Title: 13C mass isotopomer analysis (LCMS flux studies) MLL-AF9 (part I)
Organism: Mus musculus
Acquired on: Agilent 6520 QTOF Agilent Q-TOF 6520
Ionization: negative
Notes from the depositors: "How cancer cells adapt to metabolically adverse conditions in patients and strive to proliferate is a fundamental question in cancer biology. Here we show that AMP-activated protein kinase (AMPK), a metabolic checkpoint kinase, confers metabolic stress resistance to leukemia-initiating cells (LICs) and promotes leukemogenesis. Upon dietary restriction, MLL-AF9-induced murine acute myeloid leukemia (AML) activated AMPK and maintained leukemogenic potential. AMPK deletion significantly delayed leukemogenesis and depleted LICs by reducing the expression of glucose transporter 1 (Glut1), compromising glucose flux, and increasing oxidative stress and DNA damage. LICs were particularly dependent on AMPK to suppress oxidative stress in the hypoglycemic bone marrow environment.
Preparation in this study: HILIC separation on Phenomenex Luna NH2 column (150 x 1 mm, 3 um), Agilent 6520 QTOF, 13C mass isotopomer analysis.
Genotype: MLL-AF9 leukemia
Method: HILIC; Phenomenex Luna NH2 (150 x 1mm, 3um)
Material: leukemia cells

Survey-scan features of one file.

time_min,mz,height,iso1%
9.39,329.090,1.5e3,-
9.40,254.079,1.7e3,-
9.40,321.078,1.6e3,-
9.42,864.566,3.2e3,-
9.44,890.623,2.6e3,-
9.44,406.155,1.8e3,-
9.45,697.174,1.4e3,-
9.45,821.569,1.4e3,-
9.45,331.103,1.4e3,-
9.47,501.098,4.5e3,-
9.47,399.051,3.1e3,-
9.47,503.096,2.5e3,-
9.47,254.077,1.8e3,-
9.47,849.632,1.7e3,-
9.49,322.077,3.9e3,-
9.49,577.494,2.1e3,-
9.50,711.319,2.4e3,-
9.50,876.374,1.3e3,-
9.52,581.074,2.0e3,-
9.52,134.059,1.3e3,-
9.54,189.004,4.4e3,-
9.54,70.030,4.2e3,-
9.54,874.372,2.4e3,-
9.54,401.049,1.7e3,-
9.54,400.054,1.6e3,-
9.55,191.003,1.9e3,-
9.55,240.945,1.7e3,-
9.55,685.350,1.3e3,-
9.57,219.104,4.1e3,17
9.57,765.544,3.1e3,-
9.57,285.095,2.3e3,-
9.57,445.130,1.9e3,-
9.57,913.579,1.7e3,-
9.57,289.063,1.5e3,-
9.57,545.199,1.4e3,-
9.59,146.047,4.9e3,-
9.59,95.024,3.9e3,-
9.59,509.223,3.1e3,31
9.59,146.077,2.7e3,-
9.59,309.112,1.6e3,-
9.60,146.049,4.2e3,-
9.60,327.031,4.0e3,-
9.60,695.174,2.2e3,-
9.60,326.034,2.0e3,-
9.60,443.233,2.0e3,-
9.60,289.058,1.6e3,-
9.62,249.033,5.3e3,-
9.62,178.049,3.4e3,17
9.62,808.562,1.6e3,-
9.62,339.031,1.3e3,-
9.64,465.141,2.9e3,-
9.64,696.177,1.6e3,-
9.64,445.224,1.5e3,-
9.64,545.203,1.4e3,40
9.65,864.556,3.0e3,-
9.65,778.916,1.8e3,48
9.65,875.378,1.5e3,-
9.67,164.037,3.9e3,-
9.67,232.921,1.5e3,-
9.67,423.091,1.4e3,-
9.69,172.956,2.4e3,-
9.70,999.481,1.3e3,-
9.72,868.406,4.2e3,-
9.72,230.112,2.3e3,-
9.72,849.637,1.4e3,-
9.72,350.108,1.3e3,-
9.75,746.513,5.9e3,-
9.77,647.464,3.8e3,-
9.77,309.110,1.4e3,-
9.79,744.532,2.9e3,-
9.79,869.411,2.1e3,-
9.79,185.056,2.0e3,-
9.80,579.076,3.6e3,-
9.80,219.098,3.0e3,-
9.80,754.544,2.2e3,-
9.80,155.065,2.0e3,-
9.80,152.995,1.5e3,-
9.80,852.595,1.5e3,-
9.82,688.493,2.2e3,-
9.82,388.132,1.5e3,-
9.82,206.048,1.4e3,-
9.82,793.542,1.3e3,-
9.82,619.433,1.3e3,-
9.84,848.640,2.4e3,-
9.84,661.534,2.2e3,-
9.84,344.146,2.0e3,-
9.84,173.088,1.8e3,-
9.84,193.045,1.4e3,-
9.85,659.539,4.3e3,-
9.85,369.240,2.8e3,-
9.85,846.645,2.6e3,-
9.85,773.153,1.3e3,-
9.87,701.509,2.3e3,-
9.87,998.480,2.1e3,-
9.87,388.130,1.8e3,-
9.87,129.089,1.5e3,-
9.87,391.288,1.4e3,-
9.87,849.630,1.4e3,-
9.87,580.079,1.4e3,-
9.89,773.527,1.7e3,-
